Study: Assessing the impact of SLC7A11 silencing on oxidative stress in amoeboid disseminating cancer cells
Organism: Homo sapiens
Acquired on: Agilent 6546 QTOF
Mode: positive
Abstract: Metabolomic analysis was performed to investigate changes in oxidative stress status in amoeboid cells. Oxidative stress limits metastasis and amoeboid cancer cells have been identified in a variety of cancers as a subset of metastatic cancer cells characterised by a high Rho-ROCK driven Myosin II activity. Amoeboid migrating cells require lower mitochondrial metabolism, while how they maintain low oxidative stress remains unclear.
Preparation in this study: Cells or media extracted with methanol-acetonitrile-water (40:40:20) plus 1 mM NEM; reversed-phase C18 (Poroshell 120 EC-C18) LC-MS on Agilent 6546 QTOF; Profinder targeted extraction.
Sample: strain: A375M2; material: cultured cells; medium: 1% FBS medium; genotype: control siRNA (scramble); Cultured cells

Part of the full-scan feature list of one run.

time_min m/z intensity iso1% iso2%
7.05 132.102 1.6e5 8 -
7.05 346.012 6.9e4 10 -
7.12 524.191 9.4e4 28 9
7.12 465.317 3.8e4 33 -
7.12 339.202 3.0e4 20 -
7.14 281.124 3.6e5 15 3
7.14 235.118 2.0e5 14 -
7.14 211.107 1.5e5 12 -
7.14 257.113 8.2e4 16 3
7.14 279.094 7.5e4 16 2
7.14 193.097 2.9e4 18 -
7.14 110.071 2.9e4 - -
7.17 295.139 4.5e4 15 -
7.17 453.317 3.1e4 25 -
7.19 218.138 5.9e4 - -
7.19 355.143 3.0e4 19 10
7.20 109.004 3.1e4 - -
7.22 165.031 6.4e4 6 -
7.25 267.094 1.8e5 16 2
7.25 245.113 1.4e5 12 -
7.27 199.107 3.6e5 12 -
7.27 181.097 1.4e5 15 -
7.27 100.075 7.7e4 6 -
7.27 171.112 4.3e4 11 -
7.29 269.056 6.0e4 12 4
7.30 247.074 3.9e5 12 5
7.30 184.042 8.2e4 9 -
7.30 202.053 6.9e4 - -
7.30 128.070 3.5e4 7 -
7.30 202.072 3.1e4 - -
7.32 195.112 2.2e6 12 1
7.32 263.100 2.0e6 14 2
7.32 241.118 6.7e5 11 -
7.32 209.091 1.9e5 14 -
7.32 255.097 1.3e5 12 -
7.32 273.107 9.8e4 - -
7.32 295.089 8.9e4 15 -
7.32 503.210 7.4e4 29 5
7.32 130.050 4.1e4 7 -
7.32 156.065 3.3e4 7 -
7.32 167.081 3.0e4 10 -
7.34 264.114 2.9e4 - -
7.40 218.138 7.9e4 14 -
7.42 204.039 1.5e5 7 -
7.42 165.031 5.7e4 7 -
7.42 182.057 3.2e4 - -
7.45 230.057 3.9e4 13 22
7.47 201.069 2.5e5 - -
7.47 126.055 1.7e5 8 -
7.47 158.027 1.5e5 8 5
7.47 247.084 3.5e4 - -
7.49 230.047 4.9e5 11 5
7.49 227.102 1.6e5 - -
7.49 295.089 1.3e5 14 3
7.49 212.037 8.6e4 11 5
7.49 113.005 6.4e4 8 6
7.50 273.107 8.8e4 16 -
7.57 235.074 5.0e5 11 5
7.57 218.047 1.1e5 10 4
7.57 110.026 5.3e4 - -
7.59 396.260 4.2e5 23 4
7.59 257.056 4.1e5 10 5
7.59 197.128 7.0e4 13 -
7.59 190.016 5.9e4 8 6
7.67 196.907 1.3e5 - -
7.69 214.918 1.7e5 - -
7.69 118.920 8.0e4 - -
7.69 102.925 3.2e4 - -
7.70 408.259 9.0e4 22 5
7.74 236.899 4.2e4 - -
7.82 396.259 2.0e5 25 4
7.84 264.144 3.0e4 15 -
7.89 195.112 1.5e6 12 1
7.89 241.118 4.7e5 13 2
7.89 263.099 4.1e5 13 1
7.89 213.123 3.2e4 12 -
7.97 166.086 2.3e5 13 1
7.97 119.072 6.2e4 - -
7.97 379.996 4.4e4 14 -
7.97 149.059 3.8e4 12 -
7.97 217.104 3.1e4 12 -
7.97 188.067 2.9e4 15 -
7.99 120.080 6.4e6 9 -
7.99 103.054 1.6e6 9 1
7.99 107.049 3.3e5 9 -
7.99 105.044 2.4e5 7 -
7.99 131.049 1.2e5 11 -
7.99 105.069 5.8e4 11 -
7.99 102.046 5.2e4 - -
7.99 118.065 4.4e4 - -
7.99 121.091 4.0e4 - -
7.99 121.064 3.8e4 - -
8.02 220.117 3.9e5 13 1
8.02 202.107 9.4e4 11 -
8.02 184.096 6.7e4 - -
8.02 258.073 3.2e4 - -
8.04 258.064 6.3e4 14 5
8.04 264.081 5.4e4 12 -
8.04 456.009 2.9e4 16 -
8.06 174.148 2.8e4 - -
8.07 434.027 6.5e4 - -
8.09 453.317 5.7e4 25 -
8.11 242.099 3.2e6 11 2
8.11 461.209 3.5e5 20 5
8.16 903.214 5.2e4 - -
8.16 437.139 3.2e4 17 -
8.16 433.383 2.8e4 - -
8.17 485.356 3.1e4 30 -
8.19 887.248 1.0e5 43 22
8.19 159.030 3.4e4 - -
8.21 1079.176 2.9e4 44 22
8.22 465.316 3.4e4 36 -
8.24 126.054 8.7e4 - -
8.24 595.189 5.6e4 30 -
8.26 433.138 1.2e7 23 6
8.26 201.068 1.0e6 10 5
8.26 158.026 4.4e5 - -
8.26 370.105 1.7e5 25 8
8.26 267.079 1.3e5 17 -
8.26 330.110 1.0e5 20 -
8.26 128.070 9.0e4 10 -
8.26 434.248 7.2e4 37 -
8.26 1297.396 7.2e4 67 35
8.26 202.052 3.6e4 - -
8.26 184.042 3.4e4 16 -
8.26 127.062 3.0e4 - -
8.27 304.095 2.2e6 15 5
8.27 358.105 1.2e6 - -
8.27 865.267 9.6e5 40 17
8.27 287.069 5.0e5 13 5
8.27 212.037 2.2e5 13 5
8.27 434.167 1.4e5 - -
8.27 416.111 1.1e5 21 7
8.27 113.005 1.1e5 - -
8.27 415.126 7.2e4 43 11
8.27 186.057 4.5e4 - -
8.27 130.049 3.0e4 - -
8.29 360.104 6.6e4 18 4
8.29 286.084 5.3e4 - -
8.29 312.100 4.6e4 21 -
8.32 359.108 2.0e5 - -
8.32 1041.230 4.2e4 45 26
8.36 455.119 8.2e5 18 6
8.36 471.086 7.6e4 22 -
8.37 647.047 8.8e4 24 9
8.37 277.078 3.6e4 18 -
8.42 261.130 8.2e4 15 -
8.44 384.771 3.3e4 50 -
8.46 196.907 1.4e5 2 1
8.46 158.960 8.0e4 - -
8.46 136.061 5.0e4 9 -
8.49 214.917 1.6e5 2 2
8.51 828.086 3.3e4 11 -
8.51 116.941 3.0e4 - -
8.56 118.920 8.9e4 - -
8.56 102.925 3.2e4 - -
8.57 232.153 5.3e5 13 2
8.57 173.080 7.8e4 9 -
8.59 176.970 5.3e4 - -
8.66 823.592 1.0e5 8 -
8.66 706.081 1.0e5 - -
8.66 706.224 9.2e4 - -
8.66 823.425 8.5e4 126 -
8.66 706.368 7.5e4 - -
8.66 823.926 7.3e4 - -
8.66 705.938 7.2e4 - -
8.66 988.309 5.4e4 - -
8.66 988.108 4.8e4 15 -
8.66 706.510 4.4e4 - -
8.66 988.509 4.4e4 - -
8.66 987.908 3.8e4 48 -
8.66 824.259 3.4e4 - -
8.66 823.259 3.3e4 - -
8.66 705.794 2.9e4 45 -
8.76 393.972 1.0e5 10 -
8.76 220.934 6.5e4 - -
8.76 284.009 4.6e4 19 -
8.76 109.013 3.3e4 - -
8.77 242.033 3.3e5 10 2
8.77 196.027 1.8e5 10 2
8.77 226.055 1.4e5 22 22
8.77 124.990 1.3e5 5 -
8.77 305.156 7.3e4 16 -
8.77 112.039 6.6e4 - -
8.77 181.074 3.7e4 - -
8.77 135.970 3.0e4 - -
8.77 140.070 2.8e4 9 -
8.79 180.063 5.2e6 8 1
8.79 113.023 1.2e6 6 1
8.79 371.991 2.7e5 10 3
8.79 177.054 1.3e5 19 -
8.79 399.106 7.1e4 - -
8.79 356.013 5.8e4 21 26
8.81 126.054 2.2e6 6 1
8.81 353.980 5.1e4 11 -
8.82 158.080 9.2e4 - -
8.82 400.115 3.4e4 20 -
8.82 249.060 2.8e4 12 -
8.84 188.070 1.0e6 13 1
8.84 146.059 3.1e5 11 -
8.84 118.065 1.9e5 9 -
8.84 144.080 1.9e5 13 -
8.84 205.096 1.7e5 13 2
8.84 159.091 1.2e5 11 -
8.84 132.080 1.1e5 10 -
8.84 143.072 1.1e5 - -
8.84 115.054 7.8e4 11 -
8.84 117.057 7.2e4 - -
8.84 170.059 7.0e4 16 -
8.84 142.064 6.0e4 - -
8.86 130.064 5.5e4 12 -
8.94 316.210 5.7e4 21 -
8.97 197.128 1.4e6 11 1
8.99 243.133 9.8e4 15 -
9.02 158.960 7.8e4 - -
9.02 171.112 3.8e4 - -
9.04 176.970 6.2e4 - -
9.06 214.917 1.7e5 2 -
9.07 349.182 1.0e5 17 4
9.07 102.925 3.2e4 - -
9.07 116.941 3.0e4 - -
9.09 118.920 8.9e4 - -
9.11 390.880 5.5e4 - -
9.11 212.088 3.0e4 9 -
9.12 196.907 1.3e5 - -
9.14 236.899 4.9e4 - -
9.16 249.156 7.6e4 15 -
9.24 122.045 4.1e4 - -
9.27 307.128 1.2e5 17 -
9.27 261.122 1.2e5 18 -
9.27 311.090 5.5e4 18 -
9.27 135.067 3.9e4 - -
9.31 222.114 5.2e4 - -
9.31 188.038 5.0e4 11 13
9.31 501.032 4.5e4 - -
9.32 309.092 3.1e5 - -
9.32 237.090 1.1e5 16 -
9.32 395.922 3.0e4 13 -
9.34 126.055 4.0e6 7 1
9.34 166.047 1.5e6 8 1
9.34 188.029 7.7e5 7 1
9.34 144.065 2.6e5 - -
9.34 353.068 2.2e5 16 3
9.34 357.975 2.0e5 10 3
9.34 518.108 1.3e5 22 5
9.34 393.208 8.5e4 23 -
9.34 683.147 8.0e4 27 8
9.34 309.103 7.2e4 21 -
9.34 198.952 4.4e4 - -
9.34 120.989 4.0e4 7 -
9.34 523.008 3.3e4 26 14
9.34 848.186 3.1e4 43 13
9.36 325.069 9.0e5 14 3
9.36 468.127 7.9e4 23 -
9.36 341.997 4.0e4 - -
9.36 538.979 3.4e4 - -
9.36 253.062 3.0e4 17 -
9.36 204.002 3.0e4 11 13
9.37 138.022 2.2e5 - -
9.37 221.113 2.1e5 - -
9.37 220.934 9.2e4 - -
9.37 310.094 8.6e4 - -
9.37 281.080 5.5e4 16 -
9.37 223.110 3.6e4 16 -
9.37 100.011 3.5e4 - -
9.37 343.986 3.4e4 - -
9.39 379.956 8.5e4 - -
9.39 182.012 8.4e4 - -
9.39 331.074 3.9e4 - -
9.39 347.051 3.9e4 - -
9.39 385.972 3.3e4 13 -
9.39 242.916 3.0e4 - -
9.47 246.169 5.8e4 15 -
9.52 261.122 2.8e5 18 2
9.52 329.109 1.5e5 18 3
9.52 130.158 1.0e5 10 -
9.52 307.128 9.8e4 19 3
9.52 135.067 7.4e4 14 -
9.52 180.062 6.6e4 - -
9.52 372.121 2.8e4 17 -
9.56 437.234 1.1e5 22 5
9.57 197.128 1.0e6 12 1
9.57 265.115 1.1e5 14 3
9.57 243.133 8.1e4 14 -
9.61 181.096 1.4e5 13 -
9.61 229.100 9.5e4 15 6
9.61 275.105 6.2e4 13 6
9.61 158.026 2.8e4 - -
9.62 362.240 1.2e5 25 2
9.62 304.095 7.1e4 16 6
9.62 772.094 5.2e4 30 14
9.62 246.169 3.7e4 - -
9.64 558.185 1.9e6 26 8
9.64 580.166 5.9e5 29 9
9.64 483.152 7.8e4 28 10
9.64 201.068 6.1e4 12 5
9.64 298.569 5.8e4 27 -
9.64 291.094 5.7e4 13 -
9.64 596.133 5.5e4 27 14
9.64 602.147 3.0e4 28 13
9.64 370.105 2.8e4 27 8
9.66 611.483 4.7e4 37 -
9.76 481.260 1.0e5 25 5
9.76 174.184 7.0e4 10 -
9.81 118.920 8.0e4 - -
9.82 196.907 1.3e5 2 -
9.84 102.925 3.2e4 - -
9.87 116.941 2.9e4 - -
9.89 171.098 3.5e4 10 -
9.94 525.286 9.6e4 26 6
10.06 181.096 1.2e5 10 -
10.06 229.099 9.6e4 13 5
10.06 297.086 2.8e4 14 -
10.06 275.105 2.8e4 - -
10.09 569.312 9.8e4 27 -
10.11 475.323 1.4e5 29 5
10.14 211.143 2.1e6 13 1
10.14 257.148 3.5e5 15 2
10.14 143.081 1.4e5 7 -
10.14 155.081 4.8e4 - -
10.16 318.141 3.1e5 19 2
10.17 779.609 5.3e4 - -
10.17 857.367 4.8e4 - -
10.17 857.468 4.5e4 - -
10.17 779.517 4.4e4 - -
10.17 779.700 4.2e4 - -
10.17 857.568 4.1e4 - -
10.17 857.267 4.1e4 56 -
10.17 952.517 3.4e4 - -
10.17 779.427 3.2e4 - -
10.17 779.791 3.0e4 - -
10.17 952.406 3.0e4 104 -
10.17 714.726 2.9e4 - -
10.17 857.166 2.9e4 127 -
10.17 714.559 2.9e4 73 -
10.19 714.644 2.8e4 - -
10.24 613.338 8.0e4 30 -
10.29 211.143 1.4e6 13 1
10.29 257.148 1.8e5 16 -
10.29 169.096 1.4e5 10 -
10.29 155.081 8.3e4 9 -
10.36 657.364 6.8e4 35 -
10.39 475.323 2.3e5 30 6
10.44 588.406 3.9e4 39 -
10.47 701.390 4.2e4 38 -
10.47 362.190 3.3e4 - -
10.51 318.141 5.0e4 16 -
10.52 120.055 1.3e5 8 -
10.59 384.202 3.0e4 30 -
10.71 372.120 1.7e5 20 6
10.74 348.115 3.3e4 17 -
10.77 211.143 1.1e6 12 1
10.77 318.141 3.1e5 19 3
10.77 169.096 1.4e5 11 -
10.77 279.130 1.2e5 16 -
10.77 257.148 1.2e5 15 -
10.77 155.081 7.2e4 - -
10.77 394.102 6.5e4 - -
10.79 296.159 5.5e4 - -
10.82 348.236 3.7e4 18 -
10.86 326.115 5.4e4 - -
10.94 300.336 3.2e4 - -
10.96 211.143 1.4e6 13 1
10.96 279.130 2.0e5 15 -
10.96 257.148 1.5e5 18 -
10.96 143.081 9.6e4 - -
10.96 296.159 8.4e4 21 -
10.96 318.141 6.8e4 23 -
10.96 155.081 3.4e4 - -
11.01 372.120 1.2e5 - -
11.01 394.102 8.6e4 19 -
11.01 326.115 5.0e4 - -
11.07 304.210 3.9e4 - -
11.19 273.165 3.7e4 - -
11.24 318.140 5.6e4 21 -
11.24 304.209 3.4e4 - -
11.39 188.069 5.5e4 - -
11.39 330.143 3.9e4 - -
11.39 284.137 3.1e4 - -
11.44 158.959 8.8e4 - -
11.44 390.879 7.2e4 - -
11.44 412.860 3.2e4 - -
11.46 176.970 7.7e4 - -
11.47 335.099 9.1e4 23 -
11.49 236.898 4.1e4 - -
11.51 126.054 3.7e4 - -
11.52 360.120 7.3e5 17 5
11.52 382.102 6.8e5 15 6
11.52 261.088 4.8e4 - -
11.52 741.215 3.4e4 38 -
11.52 287.068 3.2e4 - -
11.52 332.125 3.0e4 - -
11.59 245.127 7.5e5 15 2
11.59 299.108 1.7e5 16 -
11.59 291.132 1.6e5 20 4
11.59 119.072 1.3e5 - -
11.59 352.124 8.7e4 18 -
11.59 188.069 6.7e4 12 -
11.59 284.137 6.0e4 16 -
11.59 118.064 5.1e4 - -
